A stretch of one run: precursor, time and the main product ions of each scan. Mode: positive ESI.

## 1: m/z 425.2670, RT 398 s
MZ                    Relative intensity
-------------------------------------------
80.948                49
85.028                67
90.972                71
133.089               47
174.006               42
180.970               75
221.117               42
223.206               59
225.913               47
261.155               71
265.247               57
281.248               42
337.222               57
357.229               69
357.932               49
360.920               51
367.286               115
385.243               42
411.098               51
422.748               51
423.205               65
425.265               999

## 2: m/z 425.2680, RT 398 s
MZ                    Relative intensity
-------------------------------------------
85.028                201
95.043                48
109.105               48
178.167               45
197.132               45
241.145               65
241.219               80
257.109               45
261.199               73
265.254               48
285.154               50
302.226               63
313.207               88
323.204               45
337.969               73
355.206               65
381.788               63
395.954               63
400.233               58
423.231               48
423.276               50
425.263               999

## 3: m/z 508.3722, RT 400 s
MZ                    Relative intensity
-------------------------------------------
104.106               773
142.028               999
143.027               168
147.118               325
155.007               256
167.010               163
184.074               807
195.009               279
211.047               186
229.048               256
264.245               186
327.202               331
337.214               470
337.276               558
338.255               244
339.293               250
342.314               267
369.354               261
372.056               192
380.213               279
462.264               209
463.277               389

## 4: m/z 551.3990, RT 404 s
MZ                    Relative intensity
-------------------------------------------
81.070                39
95.084                52
131.005               36
149.013               64
184.074               38
197.123               85
206.100               33
206.125               99
319.201               67
337.204               234
337.274               66
338.207               42
339.217               41
356.226               39
363.226               41
372.273               46
374.261               999
374.762               425
375.256               71
393.233               39
549.377               55
551.396               44

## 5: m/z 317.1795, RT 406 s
MZ                    Relative intensity
-------------------------------------------
81.074                133
95.088                106
95.895                72
105.035               87
137.054               76
137.134               87
149.060               224
150.060               137
157.129               91
161.008               76
169.058               84
179.028               68
185.048               76
205.073               95
216.096               95
227.089               76
245.104               129
251.134               87
261.081               99
268.095               80
279.229               106
317.181               999

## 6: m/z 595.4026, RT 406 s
MZ                    Relative intensity
-------------------------------------------
279.127               26
301.206               20
317.179               568
318.187               95
319.185               27
333.172               40
335.190               999
336.193               137
339.196               29
344.167               25
353.195               25
491.260               22
592.529               30

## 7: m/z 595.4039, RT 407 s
MZ                    Relative intensity
-------------------------------------------
97.096                40
133.103               42
191.977               50
261.227               36
303.176               74
317.179               714
317.221               41
318.180               128
319.159               100
319.181               104
335.117               49
335.191               999
335.866               45
336.186               121
343.159               47
344.154               42
346.178               38
348.283               40
483.278               44
529.376               40
577.276               36
581.411               41

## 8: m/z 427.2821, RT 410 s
MZ                    Relative intensity
-------------------------------------------
85.025                84
129.083               36
131.052               33
144.098               34
177.161               37
271.147               40
285.175               58
303.185               120
311.300               37
313.224               30
323.234               30
324.325               37
336.336               29
337.203               37
367.293               47
380.102               48
407.308               41
408.399               40
425.104               32
425.211               47
425.354               43
427.284               999

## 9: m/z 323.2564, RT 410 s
MZ                    Relative intensity
-------------------------------------------
82.060                79
98.983                76
148.993               79
184.074               73
197.061               98
220.126               76
249.190               76
251.216               82
251.928               54
255.125               95
263.875               54
276.901               70
280.236               57
295.112               57
295.713               82
303.191               120
321.153               82
321.219               76
321.246               159
323.254               999

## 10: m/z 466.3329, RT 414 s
MZ                    Relative intensity
-------------------------------------------
87.043                99
98.986                105
133.970               82
136.117               72
155.006               89
294.314               204
295.320               181
300.083               69
303.184               69
330.206               108
398.313               76
408.197               82
426.769               89
428.354               135
435.260               76
448.331               72
449.924               79
454.286               82
464.223               122
464.315               125
464.374               92
466.331               999

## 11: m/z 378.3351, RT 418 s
MZ                    Relative intensity
-------------------------------------------
76.020                75
85.098                84
89.058                102
114.055               69
115.980               78
132.970               105
161.140               69
195.120               102
207.061               72
221.088               54
228.129               81
293.174               180
311.123               51
311.190               373
319.191               48
329.200               220
332.204               48
343.192               117
350.211               72
354.376               69
360.232               54
378.336               999

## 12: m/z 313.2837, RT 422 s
MZ                    Relative intensity
-------------------------------------------
81.073                813
85.101                535
117.087               395
123.117               604
149.053               929
158.095               488
205.085               604
239.258               883
240.158               418
257.252               999
291.169               442
299.055               442
311.079               372

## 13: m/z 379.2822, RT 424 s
MZ                    Relative intensity
-------------------------------------------
165.165               34
200.001               47
231.084               36
298.153               62
326.126               45
335.232               74
343.193               83
344.199               91
362.208               42
363.198               34
364.326               53
377.182               42
377.256               55
377.310               51
379.286               999

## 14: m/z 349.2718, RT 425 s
MZ                    Relative intensity
-------------------------------------------
146.994               32
149.135               23
177.170               27
184.090               26
203.142               42
207.051               28
211.066               22
219.087               49
244.215               24
250.174               43
291.152               28
305.195               26
321.205               32
339.218               42
347.245               26
349.274               999

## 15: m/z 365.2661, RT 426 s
MZ                    Relative intensity
-------------------------------------------
149.131               35
151.099               28
156.980               29
169.001               38
204.022               32
207.050               34
217.015               23
225.031               32
231.014               33
242.122               30
265.061               32
277.221               61
278.216               34
303.238               47
305.219               25
305.249               72
337.198               66
338.342               27
361.209               30
363.136               27
363.183               43
365.269               999

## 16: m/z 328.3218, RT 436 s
MZ                    Relative intensity
-------------------------------------------
84.959                58
95.085                48
99.118                47
107.102               56
136.118               33
152.153               47
165.166               52
200.014               48
221.115               58
237.987               56
308.165               37
310.308               61
311.226               33
311.299               154
312.292               39
326.380               47
328.324               999

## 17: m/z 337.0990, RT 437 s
MZ                    Relative intensity
-------------------------------------------
140.984               999
174.986               361
193.114               467
207.069               340
241.094               340
270.989               425
272.870               340
282.101               361
282.289               404
298.832               489

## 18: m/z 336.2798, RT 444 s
MZ                    Relative intensity
-------------------------------------------
98.975                438
149.013               491
159.123               368
162.892               473
163.140               333
165.162               280
196.143               526
198.074               438
245.226               333
263.240               491
299.218               350
299.292               350
313.166               315
313.200               368
317.236               350
334.263               543
334.304               403
336.280               999

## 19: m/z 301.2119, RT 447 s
MZ                    Relative intensity
-------------------------------------------
81.069                17
85.102                12
93.067                13
94.070                15
95.084                19
98.102                20
109.104               20
114.136               10
124.116               13
159.139               12
183.068               11
199.779               13
239.232               20
240.238               55
257.244               14
258.213               21
258.253               143
259.259               42
276.260               42
277.249               22
285.958               12
301.211               999

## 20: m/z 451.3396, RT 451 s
MZ                    Relative intensity
-------------------------------------------
86.059                88
125.061               58
155.017               75
183.043               75
184.073               68
187.041               78
191.965               55
233.119               84
239.238               68
279.294               88
282.263               78
338.311               71
349.232               75
360.322               62
363.281               94
375.163               58
410.357               68
412.834               65
433.354               58
434.274               104
443.128               62
451.344               999

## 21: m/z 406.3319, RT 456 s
MZ                    Relative intensity
-------------------------------------------
90.974                50
151.110               77
155.016               103
166.085               68
184.076               118
204.062               68
264.243               74
267.074               82
321.210               192
339.231               136
340.225               71
349.192               82
352.788               94
357.235               68
358.258               65
360.290               65
360.321               124
371.334               74
406.330               999

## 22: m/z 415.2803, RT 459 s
MZ                    Relative intensity
-------------------------------------------
95.046                54
133.025               296
147.017               69
151.050               60
158.133               75
191.103               38
307.116               44
313.313               42
315.305               73
327.228               448
328.227               33
400.397               63
408.194               52
413.299               52
415.278               999

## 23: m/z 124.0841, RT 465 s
MZ                    Relative intensity
-------------------------------------------
83.057                52
124.087               999

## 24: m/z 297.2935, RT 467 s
MZ                    Relative intensity
-------------------------------------------
85.101                83
99.122                63
103.074               39
137.132               32
158.152               45
173.098               67
238.255               71
250.222               49
256.218               91
256.263               999
257.265               254
272.768               34
282.169               32

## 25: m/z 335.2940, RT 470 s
MZ                    Relative intensity
-------------------------------------------
80.946                274
97.101                250
100.113               297
123.117               321
140.061               345
153.090               238
175.146               214
176.996               404
185.150               214
200.957               250
260.855               309
264.269               274
277.110               214
293.186               321
296.195               190
310.878               238
335.296               999

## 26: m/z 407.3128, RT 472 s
MZ                    Relative intensity
-------------------------------------------
80.947                49
85.098                52
98.982                27
126.030               27
155.012               100
182.120               70
184.077               88
185.069               38
213.913               58
239.235               38
264.272               99
305.253               77
332.804               26
344.184               24
344.231               30
350.806               44
368.381               29
378.158               29
407.314               999

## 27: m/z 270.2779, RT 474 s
MZ                    Relative intensity
-------------------------------------------
82.942                50
83.087                115
112.120               55
159.801               48
184.886               50
247.187               46
270.280               999

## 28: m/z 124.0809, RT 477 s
MZ                    Relative intensity
-------------------------------------------
115.962               231
116.971               999

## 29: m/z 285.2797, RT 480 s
MZ                    Relative intensity
-------------------------------------------
85.099                219
89.061                113
100.075               77
103.075               174
109.102               97
116.973               84
123.093               97
149.135               68
193.870               129
201.182               139
205.190               68
212.982               93
216.900               77
229.218               61
233.206               68
240.890               93
261.894               71
263.883               77
268.273               64
279.902               77
283.224               71
285.282               999

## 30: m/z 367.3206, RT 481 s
MZ                    Relative intensity
-------------------------------------------
110.105               57
139.111               40
147.123               70
184.078               44
184.892               42
198.959               53
201.179               44
237.111               42
238.109               74
252.095               59
252.849               34
281.013               34
310.036               34
331.263               67
333.214               38
334.216               34
341.238               44
348.824               40
365.135               61
365.257               53
365.305               86
367.317               999

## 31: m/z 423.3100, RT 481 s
MZ                    Relative intensity
-------------------------------------------
98.984                58
133.097               67
160.986               52
161.010               54
172.991               65
174.994               63
185.010               97
198.994               61
218.045               54
257.104               67
284.781               56
321.115               78
321.145               58
333.172               56
361.208               56
377.235               54
379.226               97
395.231               104
397.249               58
406.129               58
421.233               160
423.310               999

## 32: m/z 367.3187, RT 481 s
MZ                    Relative intensity
-------------------------------------------
99.043                29
139.073               34
141.073               37
163.070               26
200.154               27
200.862               24
202.027               24
245.235               22
251.128               27
261.201               32
278.984               27
290.882               21
291.132               38
294.278               21
301.984               20
303.092               28
341.233               32
349.282               26
365.139               148
367.320               999

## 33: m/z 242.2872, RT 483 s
MZ                    Relative intensity
-------------------------------------------
111.116               51
184.888               64
233.894               61
242.284               999

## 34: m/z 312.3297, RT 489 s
MZ                    Relative intensity
-------------------------------------------
80.944                52
81.070                72
143.976               66
180.114               158
195.177               52
243.132               55
253.071               95
295.236               49
297.255               66
312.326               999

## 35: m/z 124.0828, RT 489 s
MZ                    Relative intensity
-------------------------------------------
81.070                593
107.064               999
116.970               999

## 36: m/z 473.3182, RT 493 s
MZ                    Relative intensity
-------------------------------------------
107.965               64
162.909               142
173.037               125
200.946               136
238.020               64
249.071               369
268.295               61
284.686               104
305.128               596
361.103               96
361.196               780
362.196               227
371.250               64
417.181               120
417.256               305
418.263               134
419.240               85
426.729               77
428.855               61
453.263               69
471.385               107
473.320               999

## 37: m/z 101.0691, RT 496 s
MZ                    Relative intensity
-------------------------------------------
98.006                239
98.509                75
101.071               999

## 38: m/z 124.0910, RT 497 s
MZ                    Relative intensity
-------------------------------------------
83.060                999
119.959               785

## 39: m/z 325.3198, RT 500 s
MZ                    Relative intensity
-------------------------------------------
158.964               65
199.892               71
202.876               85
233.901               91
243.887               65
256.884               48
261.896               122
262.906               88
263.049               57
263.891               74
283.870               51
284.242               45
284.292               999
284.812               51
285.299               255
286.303               99
308.291               82
325.322               51

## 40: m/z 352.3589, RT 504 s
MZ                    Relative intensity
-------------------------------------------
90.975                54
100.075               120
121.103               54
129.053               86
173.066               86
213.161               63
218.862               46
252.027               66
275.092               63
312.334               72
352.354               999

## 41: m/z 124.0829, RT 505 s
MZ                    Relative intensity
-------------------------------------------
83.047                547
83.060                999
97.076                302
115.964               791
116.975               358

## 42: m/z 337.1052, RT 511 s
MZ                    Relative intensity
-------------------------------------------
139.154               76
171.150               62
188.888               54
191.906               85
246.911               79
262.892               65
326.911               79
337.106               999

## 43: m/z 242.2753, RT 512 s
MZ                    Relative intensity
-------------------------------------------
95.086                699
96.079                766
116.971               733
134.966               666
173.078               799
203.096               699
214.134               666
223.205               999

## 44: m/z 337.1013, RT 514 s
MZ                    Relative intensity
-------------------------------------------
99.073                529
135.970               529
137.127               735
155.070               588
158.987               999
165.922               617
268.982               500
335.183               529

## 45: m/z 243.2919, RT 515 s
MZ                    Relative intensity
-------------------------------------------
85.080                384
85.102                403
130.977               538
137.100               500
179.186               346
184.890               807
219.050               327
226.182               461
228.897               327
238.879               999

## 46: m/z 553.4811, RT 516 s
MZ                    Relative intensity
-------------------------------------------
91.053                72
165.167               111
184.890               66
190.045               69
198.970               66
216.913               72
225.194               94
226.189               75
246.233               66
255.229               119
263.242               183
268.297               77
281.250               72
298.356               91
299.303               94
343.764               77
414.652               91
540.664               94
550.561               86
550.630               999
551.376               86
551.637               509

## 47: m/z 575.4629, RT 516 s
MZ                    Relative intensity
-------------------------------------------
82.944                58
138.022               55
158.964               83
183.089               61
190.877               55
265.876               61
274.098               67
291.196               58
321.243               114
322.858               67
364.787               61
369.802               58
388.343               58
395.010               86
398.270               64
479.027               108
525.083               78
531.391               58
573.404               100
573.445               142
573.496               144
575.463               999

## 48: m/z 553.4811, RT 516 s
MZ                    Relative intensity
-------------------------------------------
137.134               79
143.100               92
151.113               112
153.128               84
165.115               74
175.150               76
255.224               119
258.943               119
263.239               158
281.249               239
296.347               76
298.342               119
302.976               71
342.139               76
369.785               76
538.529               69
550.018               69
550.545               84
550.630               999
551.369               86
551.631               549
551.707               173

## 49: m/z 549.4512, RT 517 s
MZ                    Relative intensity
-------------------------------------------
82.940                58
90.977                66
127.073               94
153.126               64
154.843               56
169.124               88
177.163               60
235.157               60
255.206               54
273.230               54
281.259               66
283.281               51
287.084               81
298.346               133
299.350               135
321.238               66
442.695               56
533.526               54
546.485               129
547.385               56
547.431               62
549.450               999

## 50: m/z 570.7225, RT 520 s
MZ                    Relative intensity
-------------------------------------------
90.981                98
183.068               100
184.889               213
186.126               77
195.026               89
228.819               98
244.172               86
268.779               100
296.334               80
300.292               98
301.294               127
313.305               83
371.239               89
441.297               98
485.326               115
503.326               83
504.444               160
507.327               83
551.386               80
567.280               83
568.565               254
570.721               999

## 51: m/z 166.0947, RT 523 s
MZ                    Relative intensity
-------------------------------------------
88.067                104
107.058               165
121.074               104
123.096               64
124.087               306
149.064               144
166.097               999

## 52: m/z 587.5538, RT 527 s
MZ                    Relative intensity
-------------------------------------------
80.949                118
109.099               55
117.095               67
132.089               67
156.987               55
202.109               53
249.856               81
264.255               51
265.273               57
299.152               96
311.933               55
318.895               57
352.806               63
354.896               69
420.790               104
422.863               53
448.794               77
528.882               57
585.365               55
585.477               195
586.051               140
587.548               999

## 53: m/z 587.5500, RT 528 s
MZ                    Relative intensity
-------------------------------------------
80.944                50
90.977                62
205.044               29
216.147               41
242.851               31
265.280               34
281.070               36
299.136               53
302.208               39
309.958               29
325.994               31
346.087               29
352.790               29
356.314               31
387.774               39
447.028               33
558.020               48
567.364               43
585.343               28
585.487               61
585.541               29
587.551               999

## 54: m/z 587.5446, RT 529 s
MZ                    Relative intensity
-------------------------------------------
80.948                67
158.963               30
186.079               32
226.941               37
250.979               34
253.888               32
264.262               29
284.819               52
295.098               35
297.009               29
303.238               29
323.185               30
343.101               34
369.779               41
421.155               30
458.669               36
472.252               36
476.395               30
558.017               41
566.981               40
585.701               40
587.550               999

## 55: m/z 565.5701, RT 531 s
MZ                    Relative intensity
-------------------------------------------
137.111               35
158.963               95
174.074               32
226.956               98
281.297               122
282.279               615
283.283               186
284.270               40
286.828               26
299.318               68
300.294               78
309.327               90
310.311               534
311.319               160
327.337               142
328.342               44
329.337               28
352.805               45
467.380               28
531.307               28
563.370               83
565.567               999

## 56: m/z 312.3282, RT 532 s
MZ                    Relative intensity
-------------------------------------------
90.976                54
101.066               52
133.066               73
149.064               36
164.006               48
175.032               33
175.957               59
184.890               148
185.861               33
204.993               59
242.761               75
242.850               130
243.939               67
247.242               33
267.166               54
294.325               50
310.308               42
312.326               999

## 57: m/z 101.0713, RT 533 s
MZ                    Relative intensity
-------------------------------------------
98.009                133
101.071               999

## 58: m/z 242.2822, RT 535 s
MZ                    Relative intensity
-------------------------------------------
85.099                40
124.087               63
133.074               43
150.065               40
184.885               148
217.095               75
242.286               999

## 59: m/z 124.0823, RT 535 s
MZ                    Relative intensity
-------------------------------------------
83.059                999
109.877               734
116.975               347
118.965               387

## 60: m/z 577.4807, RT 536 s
MZ                    Relative intensity
-------------------------------------------
185.888               29
188.073               29
226.880               24
236.241               82
238.965               26
264.271               97
280.258               25
295.227               55
296.228               25
310.851               25
321.245               30
323.258               71
324.266               26
410.856               26
415.197               31
574.467               30
575.354               28
575.424               101
575.474               142
575.526               32
575.834               30
577.476               999

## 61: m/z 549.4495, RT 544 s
MZ                    Relative intensity
-------------------------------------------
80.946                28
121.105               22
149.135               36
167.104               17
211.056               21
216.924               33
226.954               24
262.249               59
264.263               18
285.819               20
298.308               18
298.347               47
349.269               251
350.267               29
456.356               22
480.745               19
530.516               19
534.482               37
535.466               32
547.343               20
547.391               29
549.451               999

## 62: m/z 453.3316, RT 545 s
MZ                    Relative intensity
-------------------------------------------
80.946                77
90.974                80
156.146               52
184.895               74
185.886               49
186.947               96
187.035               818
188.044               181
216.923               173
216.950               91
217.917               49
218.904               140
270.308               77
282.811               52
284.811               170
296.950               66
302.810               63
315.303               69
318.984               49
340.791               55
413.201               52
453.334               999

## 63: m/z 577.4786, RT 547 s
MZ                    Relative intensity
-------------------------------------------
111.121               54
141.166               65
158.962               49
161.134               80
165.030               47
181.155               47
185.155               77
203.188               77
226.941               54
238.901               65
243.948               65
245.228               84
252.880               49
263.239               211
281.244               129
299.264               98
321.241               230
324.293               58
411.752               65
470.337               52
575.415               285
577.483               999

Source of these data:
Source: Homo sapiens
Mass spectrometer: impact
This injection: extract: ethanol-water (9:1); clinical group: healthy; time: day 18; material: feces; method: C18 reverse phase, ESI positive, Maxis Impact HD
Data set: Malawi Legume Study
